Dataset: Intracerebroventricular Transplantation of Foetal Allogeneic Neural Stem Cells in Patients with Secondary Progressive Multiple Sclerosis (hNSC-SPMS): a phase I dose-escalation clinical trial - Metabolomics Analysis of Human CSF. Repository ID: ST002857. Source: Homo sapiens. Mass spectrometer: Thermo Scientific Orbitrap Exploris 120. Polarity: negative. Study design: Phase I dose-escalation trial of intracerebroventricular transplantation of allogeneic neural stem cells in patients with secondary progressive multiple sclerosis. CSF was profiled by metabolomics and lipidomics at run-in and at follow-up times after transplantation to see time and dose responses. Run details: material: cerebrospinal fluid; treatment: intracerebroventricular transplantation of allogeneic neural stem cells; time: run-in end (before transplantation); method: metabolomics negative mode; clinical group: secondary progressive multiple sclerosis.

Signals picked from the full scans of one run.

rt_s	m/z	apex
188	128.933	7.5e4
188	72.993	7.2e4
188	127.897	6.6e4
188	799.069	6.4e4
188	248.080	3.6e5
188	343.171	2.6e5
188	721.128	1.1e5
188	874.143	1.1e5
188	171.103	8.3e4
188	179.035	8.2e4
188	801.066	8.0e4
188	130.957	7.5e4
188	595.102	1.1e6
188	631.078	1.0e6
188	132.868	8.7e5
188	417.341	6.9e5
188	536.381	2.9e5
188	658.098	1.8e5
188	723.126	1.0e5
188	342.178	9.9e4
188	298.156	9.3e4
188	722.129	8.2e4
189	351.221	1.0e6
189	511.473	5.8e5
189	729.626	4.2e5
189	301.238	3.3e5
189	275.054	2.4e5
189	337.236	2.3e5
189	717.357	2.3e5
189	561.438	2.0e5
189	495.318	1.7e5
189	277.051	1.1e5
189	84.951	8.6e4
189	613.560	7.4e4
189	313.192	6.0e4
189	159.939	9.0e5
189	791.376	1.8e5
189	161.914	1.4e5
189	112.988	1.2e5
189	323.220	9.5e4
189	868.187	8.6e4
189	291.210	7.9e4
189	98.949	6.0e4
189	115.004	8.6e4
189	100.926	7.4e4
189	927.340	2.5e5
189	311.296	2.4e5
189	180.034	1.4e5
189	71.014	6.8e4
189	918.060	6.0e4
190	731.121	7.7e5
190	734.095	7.2e5
190	717.105	5.5e5
190	789.036	4.2e5
190	533.184	1.1e5
190	569.329	6.9e4
190	882.084	6.7e4
190	520.394	2.4e5
190	955.121	1.5e5
190	248.582	1.4e5
190	340.203	1.4e5
190	954.123	1.3e5
190	149.061	1.0e5
190	134.047	9.4e4
190	284.268	9.0e4
190	121.030	8.6e4
190	831.596	8.3e4
190	821.566	8.2e4
190	372.294	8.2e4
190	110.976	7.4e4
190	959.151	6.8e4
190	392.317	6.8e4
190	516.391	5.9e4
190	351.203	2.6e5
190	314.083	7.6e4
191	341.174	6.2e5
191	425.185	1.2e5
191	365.164	1.1e5
191	806.104	1.0e5
191	306.201	8.0e4
191	595.156	1.1e6
191	893.156	9.7e5
191	929.133	9.0e5
191	445.085	8.8e5
191	581.140	7.1e5
191	500.089	3.4e5
191	598.131	3.0e5
191	326.188	1.9e5
191	956.151	1.6e5
191	953.122	1.2e5
191	817.158	1.1e5
191	517.152	9.9e4
191	115.040	7.9e4
191	761.581	7.5e4
191	617.482	7.1e4
191	299.044	6.2e4
191	126.936	1.0e5
191	535.403	9.4e4
191	808.114	1.1e5
191	598.100	6.3e4
192	745.118	5.1e5
192	611.544	4.2e5
192	377.237	1.5e5
192	207.106	9.6e4
192	819.157	7.3e4
192	781.095	3.9e5
192	655.068	1.8e5
192	337.311	1.2e5
192	658.098	1.0e5
192	818.158	7.9e4
192	701.594	7.6e4
192	373.045	7.9e5
192	871.144	1.1e5
192	600.128	8.1e4
192	367.270	7.8e4
192	805.159	6.9e4
192	653.089	6.1e4
192	631.078	1.1e6
192	159.939	8.8e5
192	875.143	9.0e4
192	222.125	8.3e4
193	655.123	5.6e5
193	641.107	2.6e5
193	377.300	8.8e4
193	287.994	7.5e4
193	859.091	3.3e5
193	857.093	2.8e5
193	374.044	1.9e5
193	686.116	1.3e5
193	821.116	1.3e5
193	241.073	6.9e4
193	353.200	7.5e4
193	366.218	7.2e4
194	137.892	1.6e5
194	136.892	1.3e6
194	135.895	4.7e5
194	132.900	2.1e5
194	587.339	1.7e5
194	419.151	1.2e5
194	441.263	9.8e4
194	774.545	8.4e4
194	792.554	7.8e4
194	535.098	6.4e4
194	639.557	2.1e5
194	613.541	2.0e5
194	702.165	8.9e4
194	147.019	8.0e4
195	400.307	7.4e5
195	766.539	5.3e5
195	80.917	4.6e5
195	120.032	2.6e5
195	455.232	2.4e5
195	657.138	9.2e5
195	567.088	3.5e5
195	509.064	3.0e5
195	539.093	1.7e5
195	304.964	1.2e5
195	218.852	1.0e5
195	677.549	1.0e5
195	597.082	8.7e4
195	588.341	7.3e4
195	734.095	1.2e6
195	377.004	5.2e5
195	717.105	4.3e5
195	731.121	1.8e5
195	725.125	1.0e5
195	717.527	8.9e4
195	589.336	7.9e4
195	789.035	9.5e5
195	701.165	1.5e5
195	261.985	8.6e4
195	113.989	6.7e4
196	168.989	8.6e4
196	377.299	8.0e4
196	309.174	7.6e4
196	744.194	1.1e5
197	857.093	6.3e5
197	821.116	2.0e5
197	734.064	1.2e5
197	639.128	8.0e5
197	801.108	7.9e5
197	822.116	2.3e5
197	743.193	2.0e5
197	92.021	4.8e5
197	74.990	3.0e5
197	136.863	2.3e5
198	803.106	1.1e6
198	132.868	8.9e5
198	214.859	2.1e5
198	99.926	5.0e5
198	317.055	1.7e5
198	636.128	1.2e5
198	315.058	1.3e6
198	74.991	1.1e6
198	641.107	6.9e5
198	359.084	5.2e5
198	579.070	4.5e5
198	726.142	3.5e5
198	100.934	3.3e5
198	652.159	2.4e5
198	433.103	2.1e5
198	285.083	2.1e5
198	597.082	1.6e5
198	159.939	1.2e6
198	317.072	1.1e6
198	632.079	6.3e5
198	150.009	5.7e5
198	93.001	5.4e5
198	766.539	4.9e5
198	114.949	3.7e5
198	511.359	3.4e5
198	658.097	2.2e5
198	751.163	1.2e5
199	509.362	1.0e6
199	669.121	8.1e5
199	804.106	7.6e5
199	956.151	6.1e5
199	669.175	4.7e5
199	275.054	4.4e5
199	134.866	3.4e5
199	635.074	3.3e5
199	735.144	2.5e5
199	419.151	1.2e5
199	118.016	1.1e5
199	795.147	7.1e5
199	277.051	2.0e5
199	194.906	1.9e5
199	723.090	1.4e5
199	685.115	3.2e5
199	136.863	2.8e5
199	201.957	2.2e5
199	727.139	1.4e5
199	687.113	1.2e5
199	301.006	6.1e5
199	667.141	1.6e5
200	519.103	3.3e5
200	449.078	1.0e6
200	491.090	6.5e5
200	463.096	4.3e5
200	523.062	2.2e5
200	93.021	1.6e5
200	367.243	1.2e5
200	365.265	1.1e6
200	633.075	9.6e5
200	595.102	9.3e5
200	376.297	4.1e5
200	136.863	2.2e5
200	135.971	2.0e5
200	87.009	1.6e5
200	659.098	1.4e5
200	881.085	1.4e5
200	218.852	1.0e5
201	135.895	4.7e5
201	367.262	4.5e5
201	824.146	2.2e5
201	879.086	2.1e5
201	132.900	2.3e5
201	509.118	1.1e5
201	261.985	9.7e4
201	116.945	7.0e4
201	144.923	6.6e4
201	429.213	3.3e5
201	825.146	2.0e5
201	326.188	1.8e5
201	569.329	1.5e5
201	611.384	1.1e5
201	293.179	1.0e5
201	536.381	9.9e4
201	161.914	8.2e4
201	804.574	7.4e4
201	587.339	2.9e5
201	269.249	2.7e5
201	533.352	2.6e5
201	593.373	1.6e5
201	180.034	1.3e5
201	793.558	1.3e5
201	701.594	1.0e5
201	611.526	6.6e4
202	716.524	4.8e5
202	613.541	4.4e5
202	627.557	2.1e5
202	641.573	2.1e5
202	700.528	1.0e5
202	253.217	9.6e4
202	678.553	7.8e4
202	283.264	9.9e5
202	473.385	2.5e5
202	683.583	1.7e5
202	748.529	1.0e5
202	611.329	8.4e4
202	163.040	7.4e4
202	742.539	2.6e5
202	792.555	2.5e5
202	582.104	2.3e5
202	477.289	1.8e5
202	467.287	1.7e5
202	873.649	1.3e5
202	443.242	1.1e5
202	750.544	1.1e5
202	584.102	8.5e4
202	850.491	8.4e4
202	752.559	6.9e4
202	836.187	8.8e5
202	455.232	7.2e5
202	774.544	1.9e5
202	567.088	1.8e5
202	617.482	1.6e5
202	724.529	1.4e5
202	831.693	1.0e5
202	309.174	8.2e4
203	838.186	1.6e5
203	677.549	1.3e5
203	88.004	1.2e5
203	128.035	7.5e4
203	815.179	6.3e5
203	821.116	5.0e5
203	822.166	2.3e5
203	583.101	2.0e5
203	877.106	1.5e5
203	588.342	1.4e5
203	225.062	1.2e5
203	824.165	1.1e5
203	441.263	9.0e4
203	879.105	8.0e4
203	844.564	7.1e4
203	121.030	6.8e4
203	795.147	1.1e6
203	135.895	4.1e5
203	132.900	2.5e5
203	371.066	2.4e5
203	419.151	1.5e5
203	241.039	7.0e4
204	857.093	5.2e5
204	137.892	1.5e5
204	93.021	1.2e5
204	582.141	7.3e4
204	837.186	4.3e5
204	954.123	3.7e5
204	248.582	1.5e5
204	731.067	1.1e5
204	671.118	8.4e4
204	595.156	7.7e4
204	839.184	7.6e4
204	735.144	7.2e4
204	817.177	3.0e5
204	376.279	8.5e4
204	631.079	7.1e4
204	161.046	1.8e5
204	367.243	1.1e5
204	160.038	9.6e4
204	737.142	6.0e4
205	168.989	8.3e4
205	611.133	2.7e5
205	595.102	2.4e5
205	312.172	2.1e5
205	113.989	7.6e4
205	793.536	6.9e4
205	298.156	6.5e4
205	951.125	9.5e5
205	365.246	3.4e5
205	248.080	3.1e5
205	748.167	2.7e5
205	955.123	2.5e5
205	269.249	2.5e5
205	801.108	8.9e4
205	949.130	6.7e4
205	266.151	6.4e4
205	136.863	2.0e5
205	94.981	1.5e5
205	80.975	7.3e4
205	778.561	6.9e4
206	299.081	7.8e4
206	789.144	7.4e4
206	255.088	6.3e4
206	653.089	1.9e5
206	811.132	1.2e5
206	803.564	7.8e4
206	655.070	7.6e4
206	241.072	6.8e4
206	802.110	6.0e4
206	861.075	8.6e5
206	655.086	9.3e4
206	825.142	8.8e4
206	524.112	8.2e4
207	737.123	1.8e5
207	612.097	1.1e5
207	803.106	8.5e5
207	611.097	1.7e5
207	555.080	1.5e5
207	654.089	1.3e5
207	873.107	1.2e5
207	872.109	1.1e5
207	740.121	9.3e4
207	837.131	8.7e4
207	649.108	6.5e4
208	930.133	1.0e6
208	519.104	6.6e5
208	579.125	3.5e5
208	565.109	2.1e5
208	835.132	1.2e5
